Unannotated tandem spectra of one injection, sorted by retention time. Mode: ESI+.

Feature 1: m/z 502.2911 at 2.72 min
116.000 7
133.082 11
137.056 17
164.068 8
179.067 12
188.026 8
189.052 11
196.037 8
200.131 8
203.099 8
212.061 12
236.126 43
237.132 9
245.991 7
261.013 8
306.221 18
307.196 13
308.186 8
325.011 10
344.115 9
348.975 7
358.222 8
359.248 7
376.001 8
380.383 8
384.047 8
387.675 7
389.990 7
407.047 8
421.911 15
432.988 12
463.780 8
485.267 13
499.199 8
500.286 12
502.297 100

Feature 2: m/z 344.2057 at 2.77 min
79.042 5
85.029 21
86.093 11
105.033 4
109.101 5
110.106 8
114.043 5
115.031 4
126.092 4
132.102 8
137.094 12
138.101 9
147.084 8
163.072 9
165.090 16
169.096 4
178.072 5
179.025 4
185.165 14
199.100 5
199.143 5
213.157 30
225.069 4
227.979 5
239.130 7
243.119 4
257.074 5
259.089 4
271.109 5
285.134 9
291.113 4
295.107 4
311.143 8
314.049 5
336.374 5
344.208 100

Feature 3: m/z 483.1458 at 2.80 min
85.029 8
99.001 9
139.085 10
140.068 17
162.054 8
166.058 8
171.057 34
197.109 9
199.057 8
243.015 8
243.166 12
254.133 9
255.122 14
263.128 10
301.013 8
301.120 19
310.073 13
326.178 7
330.076 9
339.119 12
348.291 9
352.079 21
353.039 7
354.115 7
367.216 12
371.173 11
379.943 9
380.076 11
384.887 10
395.150 8
442.133 9
445.020 15
446.693 9
461.325 13
480.223 10
483.143 100

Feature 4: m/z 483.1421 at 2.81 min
86.096 21
99.055 33
126.090 20
139.086 38
140.073 23
160.042 26
166.105 30
171.053 61
189.075 31
191.033 27
197.037 24
213.132 29
226.900 23
240.057 30
241.059 28
279.139 21
283.969 28
299.091 29
301.125 70
304.124 27
316.148 30
318.079 24
352.079 51
371.980 26
376.243 24
380.128 22
396.190 25
405.142 42
419.004 32
426.214 30
435.090 31
442.288 25
459.982 37
464.381 31
465.780 31
483.145 100

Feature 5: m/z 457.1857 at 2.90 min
136.078 12
141.018 4
141.075 3
164.071 25
172.089 4
173.080 8
173.128 6
228.075 10
229.076 4
247.216 5
255.120 3
271.086 4
272.081 5
273.083 4
280.069 4
294.137 4
297.069 5
311.182 3
314.089 12
315.103 4
320.916 4
332.100 100
333.101 23
336.993 3
354.077 3
355.993 3
368.090 4
369.054 3
375.144 3
412.696 4
413.237 4
436.937 3
457.185 10

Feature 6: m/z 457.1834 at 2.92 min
96.078 8
132.105 9
133.966 7
136.076 10
144.100 7
165.093 6
166.076 6
169.034 7
180.105 6
193.086 7
208.094 6
215.020 6
228.080 10
230.165 8
233.024 6
249.125 7
267.184 7
272.004 8
284.069 8
291.019 7
322.107 7
324.109 8
324.213 9
332.027 7
332.099 100
332.151 8
333.099 22
360.928 7
370.156 7
376.886 7
379.678 8
384.121 7
418.776 12
430.859 9
434.233 11
452.268 10

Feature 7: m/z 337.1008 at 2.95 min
116.072 25
129.106 21
134.026 24
136.071 31
151.127 18
158.083 25
160.045 25
162.056 17
164.075 18
171.103 29
174.034 21
177.111 22
180.142 16
182.078 100
184.088 34
191.011 18
195.907 24
201.000 24
210.112 25
216.022 24
222.948 21
228.034 23
236.987 26
255.148 20
260.128 29
276.091 20
279.146 32
283.093 20
292.090 28
297.933 23
303.118 21
305.137 18
308.012 20
309.911 28
325.370 21
329.655 21

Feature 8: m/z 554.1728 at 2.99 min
86.095 5
114.052 5
132.043 9
137.079 6
140.071 9
148.061 5
159.054 18
160.004 9
189.069 22
191.083 30
197.078 6
199.052 5
205.061 7
225.976 6
232.076 14
233.056 24
270.058 5
285.047 9
287.164 6
306.103 6
323.110 27
336.095 10
337.099 14
349.088 9
352.047 9
352.162 7
359.933 5
363.103 6
415.714 6
418.200 5
456.039 7
456.157 8
468.552 5
518.364 5
552.256 17
554.174 100

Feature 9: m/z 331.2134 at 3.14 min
83.084 2
105.031 2
108.043 2
114.038 2
116.072 3
123.059 3
140.013 2
144.099 3
149.061 4
163.095 3
165.079 3
169.020 2
182.108 2
193.044 2
197.008 3
201.159 3
203.035 2
203.149 2
213.990 4
227.147 2
240.141 3
241.100 2
242.099 3
243.085 3
251.006 3
251.039 3
270.167 3
273.031 3
290.891 2
290.917 4
295.125 3
298.152 3
321.059 2
329.165 2
329.198 15
331.212 100

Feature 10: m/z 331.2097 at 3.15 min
81.072 3
105.070 3
111.043 3
135.850 3
146.060 3
147.111 3
149.057 6
149.070 5
154.933 4
161.073 3
161.130 3
165.039 3
175.146 3
197.070 3
198.070 3
212.138 3
213.078 3
234.065 4
234.103 6
240.045 3
240.106 3
251.114 3
259.940 3
267.069 4
268.907 3
286.033 3
293.080 4
300.178 3
303.897 3
308.906 3
317.173 4
320.150 4
322.702 3
329.192 15
329.239 4
331.211 100

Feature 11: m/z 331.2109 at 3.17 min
89.102 3
116.071 3
126.090 2
130.087 3
141.093 4
146.067 3
149.034 3
149.059 9
150.089 3
153.022 2
153.051 2
161.126 2
177.224 4
189.023 3
189.116 3
197.050 3
206.115 2
211.009 3
216.048 2
231.022 2
237.029 3
241.114 3
257.019 2
257.118 5
283.037 2
285.883 3
287.091 3
287.122 2
306.917 3
306.986 3
313.290 2
314.880 2
315.015 3
318.112 3
329.194 13
331.211 100

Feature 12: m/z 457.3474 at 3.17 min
112.994 7
124.081 8
133.084 4
140.108 6
145.050 5
165.091 6
172.861 6
180.980 5
219.045 5
233.178 7
265.090 5
269.002 6
270.869 5
282.060 5
282.215 5
291.001 5
303.172 9
330.121 7
333.085 5
333.180 5
337.063 5
337.106 5
341.146 7
349.086 6
353.196 4
355.286 5
356.189 6
407.922 6
410.017 7
423.253 5
428.046 5
447.065 5
451.800 6
455.172 5
455.230 8
457.347 100

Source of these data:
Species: Homo sapiens
Instrument: impact
Preparation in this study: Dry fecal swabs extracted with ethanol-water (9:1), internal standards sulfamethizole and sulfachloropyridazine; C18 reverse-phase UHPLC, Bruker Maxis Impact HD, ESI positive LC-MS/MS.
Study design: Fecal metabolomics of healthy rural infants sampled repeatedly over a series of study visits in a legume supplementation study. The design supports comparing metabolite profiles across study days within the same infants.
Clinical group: healthy
Time: day 18
Method: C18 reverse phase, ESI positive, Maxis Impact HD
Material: feces
Extract: ethanol-water (9:1)
Data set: Malawi Legume Study
